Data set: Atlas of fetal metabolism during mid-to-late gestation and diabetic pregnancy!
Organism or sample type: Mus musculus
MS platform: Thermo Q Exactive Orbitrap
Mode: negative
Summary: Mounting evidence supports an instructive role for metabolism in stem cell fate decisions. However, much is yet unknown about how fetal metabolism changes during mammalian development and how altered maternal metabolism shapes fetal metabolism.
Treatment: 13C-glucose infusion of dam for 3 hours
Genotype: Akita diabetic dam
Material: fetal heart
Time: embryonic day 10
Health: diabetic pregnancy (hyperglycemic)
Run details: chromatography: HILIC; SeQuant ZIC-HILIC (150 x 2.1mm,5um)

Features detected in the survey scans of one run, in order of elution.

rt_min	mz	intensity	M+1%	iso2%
11.83	112.014	2.9e4	-	-
11.89	323.146	1.2e5	13	-
11.89	521.982	2.8e4	-	-
11.89	345.127	2.2e4	-	-
11.89	172.032	2.0e4	-	-
11.89	485.198	1.8e4	-	-
11.89	356.897	1.8e4	-	-
11.89	127.039	1.6e4	-	-
11.89	207.988	1.5e4	-	-
11.89	83.993	1.1e4	-	-
11.95	171.029	5.6e4	-	-
11.95	272.883	4.9e4	-	-
11.95	173.036	3.0e4	-	-
12.01	184.952	3.1e4	-	-
12.01	273.883	1.3e4	-	-
12.01	281.031	1.2e4	-	-
12.06	185.090	1.7e5	7	-
12.06	319.063	1.2e5	-	-
12.06	229.080	7.4e4	-	-
12.06	285.038	7.1e4	-	-
12.06	195.905	5.8e4	-	-
12.06	243.081	4.5e4	-	-
12.06	331.183	4.0e4	-	-
12.06	291.055	3.8e4	-	-
12.06	287.039	3.7e4	-	-
12.06	241.086	3.6e4	-	-
12.06	278.920	3.2e4	-	-
12.06	345.059	3.0e4	-	-
12.06	212.088	2.8e4	-	-
12.06	265.045	2.3e4	-	-
12.06	281.022	2.2e4	-	-
12.06	269.061	2.1e4	-	-
12.06	334.141	1.8e4	-	-
12.06	413.132	1.8e4	-	-
12.06	347.161	1.7e4	-	-
12.06	356.186	1.7e4	-	-
12.06	357.026	1.7e4	-	-
12.06	260.910	1.7e4	-	-
12.06	301.065	1.5e4	-	-
12.06	118.050	1.5e4	-	-
12.06	205.086	1.4e4	-	-
12.06	467.001	1.4e4	-	-
12.06	389.023	1.3e4	-	-
12.06	172.097	1.3e4	-	-
12.06	307.029	1.3e4	-	-
12.06	447.007	1.2e4	-	-
12.06	321.014	1.2e4	-	-
12.06	245.054	1.2e4	-	-
12.06	338.886	1.1e4	-	-
12.06	230.075	1.1e4	-	-
12.06	391.002	1.1e4	-	-
12.12	313.185	1.9e5	14	-
12.12	265.057	1.3e5	-	-
12.12	203.088	1.3e5	-	-
12.12	219.066	1.1e5	-	-
12.12	251.062	4.0e4	-	-
12.12	184.989	3.9e4	-	-
12.12	223.087	3.6e4	-	-
12.12	269.073	3.4e4	-	-
12.12	309.053	2.8e4	-	-
12.12	182.928	2.8e4	-	-
12.12	351.009	2.4e4	-	-
12.12	184.929	2.2e4	-	-
12.12	427.008	2.1e4	-	-
12.12	115.919	1.9e4	-	-
12.12	196.902	1.6e4	-	-
12.12	371.176	1.6e4	-	-
12.12	252.081	1.5e4	-	-
12.12	410.041	1.5e4	-	-
12.12	267.036	1.4e4	-	-
12.12	353.178	1.3e4	-	-
12.12	412.986	1.1e4	-	-
12.12	448.990	1.1e4	-	-
12.12	327.049	1.1e4	-	-
12.12	327.031	1.1e4	-	-
12.18	117.927	4.7e4	-	-
12.18	241.010	2.6e4	-	-
12.18	184.969	2.1e4	-	-
12.18	231.004	1.5e4	-	-
12.18	367.041	1.5e4	-	-
12.18	139.974	1.2e4	-	-
12.18	118.926	1.2e4	-	-
12.23	258.921	1.3e5	-	-
12.23	192.911	2.2e4	-	-
12.23	114.933	2.1e4	-	-
12.23	184.895	2.0e4	-	-
12.23	207.004	1.7e4	-	-
12.23	316.890	1.5e4	-	-
12.29	276.931	1.3e5	-	-
12.29	204.004	4.7e4	-	-
12.29	182.981	2.2e4	-	-
12.29	175.024	2.0e4	-	-
12.29	440.872	1.6e4	-	-
12.29	196.903	1.4e4	-	-
12.34	210.004	2.5e5	9	-
12.34	160.968	3.6e4	-	-
12.40	198.953	2.4e5	-	-
12.40	164.983	7.2e4	-	-
12.40	131.993	2.8e4	-	-
12.40	176.009	2.6e4	-	-
12.40	186.965	2.5e4	-	-
12.40	143.914	2.2e4	-	-
12.40	200.950	1.7e4	-	-
12.40	260.917	1.4e4	-	-
12.40	178.902	1.4e4	-	-
12.40	346.935	1.1e4	-	-
12.46	112.003	2.2e5	-	-
12.46	183.988	1.7e5	10	-
12.46	198.988	1.0e5	-	-
12.46	183.030	7.4e4	-	-
12.46	342.044	6.2e4	-	-
12.46	242.961	4.5e4	-	-
12.46	163.986	3.9e4	-	-
12.46	184.952	3.1e4	-	-
12.46	364.026	2.1e4	-	-
12.46	341.191	2.1e4	-	-
12.46	206.009	1.7e4	-	-
12.46	236.910	1.5e4	-	-
12.46	301.931	1.5e4	-	-
12.46	216.964	1.4e4	-	-
12.51	302.051	9.4e4	-	-
12.51	234.004	7.5e4	-	-
12.51	225.999	5.9e4	-	-
12.51	380.905	3.1e4	-	-
12.51	199.953	2.6e4	-	-
12.51	159.526	2.3e4	-	-
12.51	182.009	2.0e4	-	-
12.51	470.008	1.2e4	-	-
12.51	395.047	1.1e4	-	-
12.57	182.935	1.1e5	-	-
12.57	235.078	6.5e4	-	-
12.57	369.197	6.0e4	-	-
12.57	229.061	5.6e4	-	-
12.57	271.081	4.6e4	-	-
12.57	347.216	4.6e4	-	-
12.57	293.063	4.3e4	-	-
12.57	279.068	4.1e4	-	-
12.57	257.086	3.8e4	-	-
12.57	174.101	3.4e4	-	-
12.57	190.013	2.0e4	-	-
12.57	451.043	1.9e4	-	-
12.57	315.045	1.9e4	-	-
12.57	455.014	1.8e4	-	-
12.57	233.030	1.7e4	-	-
12.57	156.077	1.6e4	-	-
12.57	391.179	1.6e4	-	-
12.57	355.055	1.5e4	-	-
12.57	417.029	1.1e4	-	-
12.62	131.081	1.7e5	5	-
12.62	252.015	7.7e4	-	-
12.62	182.896	5.1e4	-	-
12.62	213.084	4.6e4	-	-
12.62	178.059	4.3e4	-	-
12.62	384.192	4.0e4	-	-
12.62	253.076	3.4e4	-	-
12.62	295.033	3.3e4	-	-
12.62	301.050	2.9e4	-	-
12.62	373.065	2.8e4	-	-
12.62	241.965	2.6e4	-	-
12.62	335.026	2.2e4	-	-
12.62	211.059	2.2e4	-	-
12.62	362.148	2.1e4	-	-
12.62	104.999	1.9e4	-	-
12.62	173.127	1.7e4	-	-
12.62	173.096	1.6e4	-	-
12.62	319.048	1.4e4	-	-
12.62	223.994	1.3e4	-	-
12.62	173.109	1.3e4	-	-
12.62	178.966	1.1e4	-	-
12.62	251.094	1.1e4	-	-
12.68	138.986	6.1e4	-	-
12.68	183.028	5.2e4	-	-
12.68	302.928	2.8e4	-	-
12.68	377.037	1.8e4	-	-
12.68	324.909	1.3e4	-	-
12.74	219.939	3.6e4	-	-
12.74	253.010	1.6e4	-	-
12.74	402.887	1.5e4	-	-
12.74	137.990	1.4e4	-	-
12.79	275.935	3.3e4	-	-
12.79	278.927	2.0e4	-	-
12.79	167.009	1.2e4	-	-
12.85	197.957	6.3e4	-	-
12.85	264.943	2.6e4	-	-
12.85	263.947	1.3e4	-	-
12.90	188.993	5.7e4	-	-
12.90	336.898	5.3e4	-	-
12.90	225.015	1.2e4	-	-
12.90	282.911	1.1e4	-	-
12.90	159.972	1.1e4	-	-
12.97	187.119	2.1e5	7	-
12.97	183.030	5.9e4	-	-
12.97	182.997	4.3e4	-	-
12.97	260.929	3.6e4	-	-
12.97	209.101	3.1e4	-	-
12.97	259.920	2.5e4	-	-
12.97	379.909	1.4e4	-	-
12.97	184.926	1.3e4	-	-
13.02	220.936	1.2e5	-	-
13.02	225.999	4.8e4	-	-
